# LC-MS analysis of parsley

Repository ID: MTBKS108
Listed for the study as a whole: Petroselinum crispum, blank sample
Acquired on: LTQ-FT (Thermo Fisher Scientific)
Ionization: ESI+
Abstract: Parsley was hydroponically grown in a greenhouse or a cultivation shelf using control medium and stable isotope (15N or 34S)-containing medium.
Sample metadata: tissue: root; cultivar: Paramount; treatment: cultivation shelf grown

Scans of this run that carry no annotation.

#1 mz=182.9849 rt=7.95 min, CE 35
141.8769 <100%>
159.8681 <2%>
165.0555 <4%>

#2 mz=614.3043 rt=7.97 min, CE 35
460.4040 <14%>
468.7393 <12%>
563.6501 <23%>
568.2618 <19%>
572.5774 <38%>
591.9766 <100%>
596.7642 <50%>
605.9525 <58%>
609.9585 <44%>

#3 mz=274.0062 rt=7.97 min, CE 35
130.0600 <11%>
163.0439 <6%>
177.0387 <7%>
199.0641 <10%>
203.0786 <10%>
209.2406 <16%>
228.2583 <15%>
230.0895 <16%>
231.2504 <9%>
232.8123 <100%>
245.2686 <10%>
246.0075 <21%>
250.9999 <8%>
255.2331 <51%>
256.0879 <41%>
257.0297 <8%>
258.0805 <7%>
265.2627 <11%>

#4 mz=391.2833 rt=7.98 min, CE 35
149.0951 <100%>
150.0225 <44%>
167.0234 <26%>
265.2685 <3%>
278.8391 <17%>
280.1786 <21%>
302.9987 <11%>
332.2395 <6%>
370.1532 <4%>
374.0395 <27%>
375.0529 <7%>
388.7802 <5%>

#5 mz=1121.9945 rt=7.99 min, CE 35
566.1534 <2%>
766.2199 <11%>
778.1359 <13%>
790.2397 <3%>
878.2263 <22%>
879.2971 <10%>
880.1876 <2%>
890.0886 <21%>
891.3572 <4%>
969.9897 <5%>
990.1711 <100%>
991.2860 <14%>

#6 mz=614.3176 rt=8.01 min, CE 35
309.2481 <69%>
375.8834 <28%>
513.8060 <53%>
516.3281 <30%>
533.9128 <23%>
540.8608 <16%>
549.8458 <100%>
550.5547 <10%>
555.0813 <19%>
570.2244 <39%>
586.0122 <19%>
595.8216 <33%>
603.5259 <47%>

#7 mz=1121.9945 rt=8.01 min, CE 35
566.2148 <3%>
655.0761 <5%>
678.3430 <8%>
736.7539 <2%>
758.4638 <5%>
778.2454 <19%>
790.2578 <2%>
858.2544 <3%>
878.2020 <30%>
879.1656 <7%>
890.2429 <39%>
891.0940 <5%>
990.1387 <100%>
991.0835 <22%>
1008.3501 <3%>

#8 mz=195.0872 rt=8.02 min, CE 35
109.9959 <2%>
138.0502 <100%>
139.0621 <2%>
151.1718 <5%>
153.0499 <2%>
154.0194 <3%>
163.0531 <4%>
167.1333 <3%>
177.0596 <19%>

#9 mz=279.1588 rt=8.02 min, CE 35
137.1588 <3%>
149.0343 <46%>
166.9999 <74%>
191.0756 <3%>
192.8862 <2%>
200.9128 <4%>
204.8967 <100%>
206.9184 <2%>
223.0383 <7%>
233.1014 <10%>
235.1421 <6%>
236.0178 <5%>
238.0617 <26%>
247.1127 <2%>
251.1606 <4%>
251.8540 <2%>
255.9150 <2%>
261.0309 <24%>

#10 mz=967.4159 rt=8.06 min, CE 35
872.2520 <18%>
906.5739 <100%>
930.9281 <13%>
958.5704 <78%>

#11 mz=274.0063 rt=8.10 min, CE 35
131.0656 <12%>
147.1527 <6%>
162.1157 <6%>
185.1068 <5%>
189.1141 <17%>
193.9504 <5%>
204.1522 <5%>
217.2088 <18%>
227.9449 <24%>
230.1795 <9%>
233.0204 <100%>
246.3093 <12%>
251.1871 <7%>
252.9814 <11%>
255.2538 <76%>
256.1523 <88%>
257.0927 <15%>
259.3026 <12%>

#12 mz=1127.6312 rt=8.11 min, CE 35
1048.4780 <31%>
1065.5287 <64%>
1107.1677 <100%>

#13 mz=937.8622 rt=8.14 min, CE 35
417.2882 <100%>
435.2111 <69%>
685.9025 <26%>
754.7051 <14%>
886.9727 <41%>
909.7692 <28%>
919.7375 <16%>
920.9681 <21%>

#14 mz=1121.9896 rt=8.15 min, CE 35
431.8518 <3%>
546.1880 <4%>
645.9208 <3%>
665.9742 <4%>
667.1487 <4%>
677.9957 <4%>
766.0829 <7%>
767.2410 <8%>
778.0701 <16%>
779.0358 <6%>
790.0507 <5%>
878.2922 <21%>
879.0621 <6%>
890.1676 <32%>
891.2958 <4%>
990.2360 <100%>
991.1760 <11%>
1102.2645 <3%>

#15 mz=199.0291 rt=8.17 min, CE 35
69.0735 <19%>
72.0896 <7%>
81.0365 <18%>
83.0665 <35%>
93.0125 <18%>
95.0417 <16%>
97.0270 <37%>
100.0843 <11%>
107.0380 <20%>
110.9830 <26%>
114.0693 <11%>
121.1071 <19%>
125.1185 <8%>
128.0272 <9%>
135.0647 <6%>
157.9509 <100%>
163.1376 <7%>
181.1346 <10%>

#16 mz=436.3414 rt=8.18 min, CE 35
167.0672 <3%>
168.0689 <3%>
260.7246 <3%>
261.7266 <4%>
283.1346 <5%>
355.2066 <2%>
363.0674 <5%>
364.1563 <12%>
375.8457 <4%>
391.2025 <48%>
392.2191 <100%>
394.1300 <7%>
395.9330 <4%>
418.6631 <3%>
419.2900 <6%>
423.9460 <3%>
424.7974 <2%>
428.3597 <19%>

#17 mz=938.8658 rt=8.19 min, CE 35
417.2345 <20%>
434.8788 <100%>
685.6046 <48%>
842.8638 <48%>
908.9831 <16%>
932.3120 <82%>

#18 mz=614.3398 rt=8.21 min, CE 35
281.0468 <21%>
357.0944 <17%>
567.5437 <29%>
569.0787 <19%>
574.9353 <39%>
590.7616 <57%>
594.9171 <19%>
595.8026 <100%>
596.7199 <15%>

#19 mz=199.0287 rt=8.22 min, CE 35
69.0245 <20%>
72.0705 <7%>
81.0882 <20%>
82.9376 <44%>
85.9778 <11%>
93.0324 <18%>
95.0493 <23%>
97.0072 <37%>
100.0998 <13%>
106.9840 <26%>
110.9980 <29%>
114.0265 <16%>
121.0001 <24%>
125.0085 <8%>
128.1174 <11%>
135.0780 <6%>
157.9412 <100%>
181.0704 <11%>

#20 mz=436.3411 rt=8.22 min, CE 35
232.8157 <3%>
279.7464 <3%>
324.9282 <3%>
363.2956 <2%>
364.8246 <2%>
391.3673 <31%>
392.2061 <100%>
396.8863 <3%>
401.2673 <4%>
413.8217 <2%>
416.7267 <15%>
418.8878 <14%>
419.7440 <5%>
422.9944 <2%>
426.8389 <8%>

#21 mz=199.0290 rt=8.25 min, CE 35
68.9753 <18%>
78.9932 <9%>
81.0362 <17%>
83.0349 <37%>
86.0061 <9%>
93.0687 <14%>
94.9989 <19%>
97.0977 <30%>
100.1348 <11%>
107.0730 <20%>
110.9117 <28%>
114.0762 <10%>
121.0905 <14%>
125.0267 <9%>
128.0467 <13%>
157.9159 <100%>
180.2213 <8%>
181.1321 <10%>

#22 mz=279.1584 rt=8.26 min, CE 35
149.0189 <54%>
166.9816 <75%>
197.0039 <3%>
201.1188 <2%>
204.8168 <100%>
207.0598 <6%>
207.8152 <3%>
219.1239 <5%>
222.9868 <4%>
232.9753 <10%>
233.9432 <2%>
234.9774 <5%>
236.9362 <5%>
237.9375 <23%>
251.0929 <3%>
261.1161 <35%>
262.2770 <3%>
273.9396 <3%>

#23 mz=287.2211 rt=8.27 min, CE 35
125.0277 <14%>
163.0708 <7%>
186.8660 <9%>
188.9810 <11%>
203.0538 <100%>
215.1404 <16%>
217.2732 <6%>
222.8840 <14%>
225.0570 <56%>
227.1790 <30%>
240.9840 <9%>
243.1314 <9%>
244.2206 <10%>
246.0656 <52%>
248.9704 <7%>
258.9257 <11%>
268.7152 <57%>
272.9274 <9%>

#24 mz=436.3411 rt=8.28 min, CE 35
149.9557 <3%>
176.8481 <2%>
260.9290 <3%>
391.1773 <31%>
392.1342 <100%>
392.7728 <3%>
393.8075 <4%>
396.2737 <3%>
401.2876 <2%>
408.7729 <2%>
409.9002 <4%>
413.8781 <3%>
418.4277 <8%>
423.2154 <5%>

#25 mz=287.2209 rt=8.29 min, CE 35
124.9866 <17%>
149.1457 <26%>
160.9436 <13%>
175.0721 <17%>
176.8685 <11%>
186.8524 <13%>
189.1827 <26%>
199.2275 <17%>
201.0014 <14%>
203.0448 <90%>
206.9396 <11%>
222.9889 <36%>
224.9994 <70%>
245.9224 <67%>
259.2222 <24%>
269.0901 <100%>
270.1286 <16%>
278.9070 <13%>

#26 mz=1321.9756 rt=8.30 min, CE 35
655.3506 <4%>
666.0341 <5%>
766.2319 <4%>
858.0953 <4%>
865.8165 <4%>
878.1910 <26%>
938.1846 <6%>
946.0569 <4%>
978.2062 <21%>
986.8584 <4%>
990.2145 <27%>
1078.1124 <13%>
1089.4205 <6%>
1090.1191 <50%>
1091.0967 <4%>
1170.2820 <4%>
1190.1436 <100%>
1190.9885 <5%>

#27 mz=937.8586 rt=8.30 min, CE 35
417.2371 <81%>
699.4481 <74%>
848.6057 <47%>
858.6733 <25%>
893.4088 <70%>
919.6218 <100%>

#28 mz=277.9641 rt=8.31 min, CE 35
219.0253 <5%>
231.1380 <3%>
232.1044 <3%>
235.1514 <100%>
237.1040 <14%>
257.0955 <4%>
259.1089 <3%>
260.0507 <13%>

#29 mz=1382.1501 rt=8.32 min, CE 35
1343.7843 <100%>

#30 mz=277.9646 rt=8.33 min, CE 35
160.9004 <3%>
162.1614 <3%>
221.1504 <5%>
231.8910 <2%>
233.0565 <5%>
235.1994 <100%>
236.1841 <13%>
236.8969 <21%>
254.9153 <4%>
259.2383 <11%>
259.9831 <5%>

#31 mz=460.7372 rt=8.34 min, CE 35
226.9930 <2%>
317.2656 <3%>
356.9854 <4%>
387.2152 <12%>
399.6604 <4%>
401.9793 <4%>
404.4256 <3%>
414.1114 <5%>
415.9778 <5%>
417.0470 <10%>
419.2537 <100%>
422.7488 <5%>
424.4970 <9%>
442.1591 <20%>
442.8935 <4%>
443.4938 <3%>
454.7551 <10%>

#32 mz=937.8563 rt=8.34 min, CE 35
685.6249 <28%>
891.5217 <30%>
893.0507 <78%>
919.0552 <100%>

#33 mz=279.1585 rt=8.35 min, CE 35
119.1615 <5%>
148.9980 <65%>
153.0123 <3%>
166.9568 <86%>
179.0768 <2%>
200.9691 <7%>
204.8936 <100%>
206.9943 <4%>
223.0280 <6%>
231.2032 <3%>
232.9147 <16%>
235.1644 <3%>
237.8093 <37%>
251.0448 <4%>
261.0856 <22%>
262.0134 <4%>
264.2258 <3%>
270.1288 <2%>

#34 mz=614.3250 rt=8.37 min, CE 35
551.9622 <10%>
562.0129 <8%>
567.9653 <100%>
569.6772 <8%>
578.9814 <38%>
589.3663 <24%>
590.3944 <10%>
595.8799 <77%>
597.0757 <41%>
605.1207 <12%>

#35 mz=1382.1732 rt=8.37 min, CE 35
1318.5562 <100%>

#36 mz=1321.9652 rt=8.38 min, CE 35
534.2736 <2%>
766.1835 <3%>
778.0961 <3%>
867.1005 <4%>
878.0696 <13%>
958.0858 <4%>
977.9645 <15%>
990.1350 <28%>
1054.0914 <2%>
1058.2876 <3%>
1078.1069 <11%>
1090.2312 <60%>
1091.0491 <2%>
1170.0684 <2%>
1190.1141 <100%>
1191.1672 <8%>

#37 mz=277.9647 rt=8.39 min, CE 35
219.1672 <3%>
221.1997 <7%>
231.0433 <6%>
231.9911 <2%>
235.1576 <100%>
236.9873 <20%>
259.2645 <6%>
260.0773 <3%>

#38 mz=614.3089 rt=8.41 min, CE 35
226.0322 <15%>
355.3024 <50%>
503.7815 <35%>
533.7359 <31%>
546.1171 <17%>
557.7343 <10%>
562.6967 <13%>
567.7719 <31%>
570.8577 <51%>
577.6561 <12%>
590.5781 <15%>
596.4051 <100%>
597.0948 <12%>

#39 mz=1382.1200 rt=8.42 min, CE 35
1364.6096 <95%>
1367.5242 <100%>

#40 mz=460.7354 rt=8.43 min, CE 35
193.0743 <6%>
382.7255 <10%>
413.1554 <5%>
414.9762 <3%>
419.1893 <100%>
420.1135 <11%>
436.7281 <21%>
437.3528 <4%>
440.2366 <5%>
442.2359 <19%>
443.0720 <13%>
445.4301 <8%>
447.8789 <8%>
458.8963 <3%>

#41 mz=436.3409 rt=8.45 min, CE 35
149.1006 <3%>
278.9437 <2%>
390.9847 <100%>

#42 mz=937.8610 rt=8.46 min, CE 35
417.3307 <13%>
431.0423 <8%>
433.3163 <19%>
435.0838 <100%>
893.6301 <18%>
927.1708 <27%>
929.7800 <7%>

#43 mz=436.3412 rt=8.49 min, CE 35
149.0590 <6%>
391.1595 <100%>

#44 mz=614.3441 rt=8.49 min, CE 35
532.0021 <14%>
563.3016 <16%>
568.3550 <17%>
569.7922 <30%>
570.9246 <9%>
574.7310 <29%>
585.9214 <14%>
593.2869 <30%>
594.6954 <9%>
595.9506 <56%>
596.7360 <14%>
597.5975 <6%>
605.5370 <100%>

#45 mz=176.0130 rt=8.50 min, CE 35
118.9579 <3%>
130.0294 <9%>
132.0951 <2%>
133.0345 <4%>
134.0082 <4%>
135.0189 <65%>
136.9698 <8%>
147.1742 <3%>
148.1111 <12%>
152.9546 <13%>
158.0244 <100%>

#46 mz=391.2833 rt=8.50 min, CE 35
149.0753 <100%>
150.0432 <38%>
167.0548 <17%>
168.0127 <12%>
217.2420 <3%>
237.2259 <2%>
252.1914 <3%>
257.2934 <5%>
261.9712 <3%>
279.8693 <31%>
302.9767 <9%>
316.3791 <3%>
332.1295 <2%>
347.0827 <4%>
350.9762 <13%>
356.4025 <3%>
374.1823 <12%>
388.6742 <2%>

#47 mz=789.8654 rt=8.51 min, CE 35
397.3115 <61%>
554.6069 <49%>
768.2628 <81%>
771.8231 <83%>
775.0875 <100%>

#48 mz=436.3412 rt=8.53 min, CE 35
148.9850 <4%>
278.8832 <5%>
390.3784 <11%>
391.1811 <100%>
394.8552 <4%>
417.8664 <2%>

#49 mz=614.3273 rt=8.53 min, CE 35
534.9449 <46%>
550.2238 <26%>
568.1949 <89%>
570.5565 <97%>
577.4853 <32%>
580.1945 <100%>
583.8179 <76%>
592.8497 <40%>
595.5958 <71%>
597.1376 <29%>

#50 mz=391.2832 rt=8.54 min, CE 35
148.9798 <100%>
149.9942 <34%>
166.9209 <19%>
168.0544 <20%>
250.1535 <3%>
261.2876 <13%>
278.9706 <18%>
279.9267 <22%>
290.2924 <7%>
336.2042 <4%>
345.9756 <9%>
347.2257 <4%>
350.2625 <4%>
351.0762 <4%>
351.9324 <4%>
363.0412 <3%>
374.0912 <8%>
375.1858 <4%>

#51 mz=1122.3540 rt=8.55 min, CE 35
566.0361 <3%>
634.0446 <4%>
658.0616 <4%>
666.2384 <3%>
678.2625 <4%>
764.0934 <3%>
766.1871 <4%>
778.1941 <9%>
779.0358 <3%>
790.0317 <6%>
791.1629 <6%>
858.4976 <5%>
878.2852 <16%>
879.2749 <12%>
890.1871 <30%>
891.2390 <4%>
990.0757 <100%>
991.2034 <24%>

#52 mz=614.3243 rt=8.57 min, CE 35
479.4234 <40%>
554.3749 <14%>
567.8527 <100%>
571.8521 <32%>
578.0023 <10%>
578.6860 <27%>
590.4524 <54%>
595.7873 <58%>
596.8919 <23%>

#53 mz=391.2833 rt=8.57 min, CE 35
142.0536 <2%>
149.0744 <100%>
149.9955 <47%>
167.0456 <23%>
168.0372 <19%>
239.9762 <7%>
261.7895 <4%>
279.1015 <11%>
279.9866 <16%>
337.0595 <4%>
346.0225 <10%>
351.0323 <6%>
371.8262 <7%>
373.8858 <27%>
375.0522 <4%>
376.9273 <6%>
380.2435 <7%>
382.7296 <6%>

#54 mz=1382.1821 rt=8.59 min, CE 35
1382.3752 <100%>

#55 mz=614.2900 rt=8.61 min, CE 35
269.1744 <20%>
356.9975 <14%>
358.2092 <15%>
464.4522 <9%>
524.0211 <21%>
551.2924 <8%>
567.8173 <24%>
572.8957 <7%>
573.6989 <34%>
589.5994 <15%>
591.5542 <25%>
592.8992 <19%>
595.9391 <100%>
596.6841 <5%>

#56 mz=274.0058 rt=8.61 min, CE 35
143.9267 <8%>
145.0316 <13%>
149.1219 <46%>
163.1796 <8%>
175.9781 <18%>
201.1388 <9%>
203.1954 <29%>
204.2338 <10%>
217.1678 <17%>
226.1590 <7%>
228.0810 <11%>
230.0789 <10%>
231.2624 <17%>
233.0277 <100%>
246.1389 <30%>
251.0953 <7%>
255.2275 <94%>
256.1700 <63%>

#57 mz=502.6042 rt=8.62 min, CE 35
216.9962 <11%>
327.1818 <29%>
365.3550 <31%>
443.2386 <36%>
455.9970 <84%>
459.6585 <9%>
461.0146 <19%>
479.1620 <79%>
485.2991 <60%>
487.7408 <100%>

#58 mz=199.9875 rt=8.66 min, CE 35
158.8623 <100%>
182.0568 <3%>

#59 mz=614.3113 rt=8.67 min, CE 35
213.0038 <7%>
496.0283 <27%>
502.4487 <11%>
509.2377 <7%>
558.8490 <21%>
568.2182 <18%>
572.9040 <48%>
583.1185 <10%>
584.6077 <27%>
588.8743 <16%>
590.4505 <36%>
595.7400 <100%>
596.7874 <36%>
601.9919 <45%>

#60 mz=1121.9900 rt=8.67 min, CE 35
646.2947 <4%>
654.9393 <2%>
766.1790 <3%>
767.2484 <2%>
778.1967 <22%>
858.1503 <3%>
878.1172 <24%>
879.0054 <2%>
880.3431 <3%>
890.1301 <24%>
891.2052 <4%>
973.3389 <4%>
990.1260 <100%>
991.3610 <12%>
1090.4333 <2%>
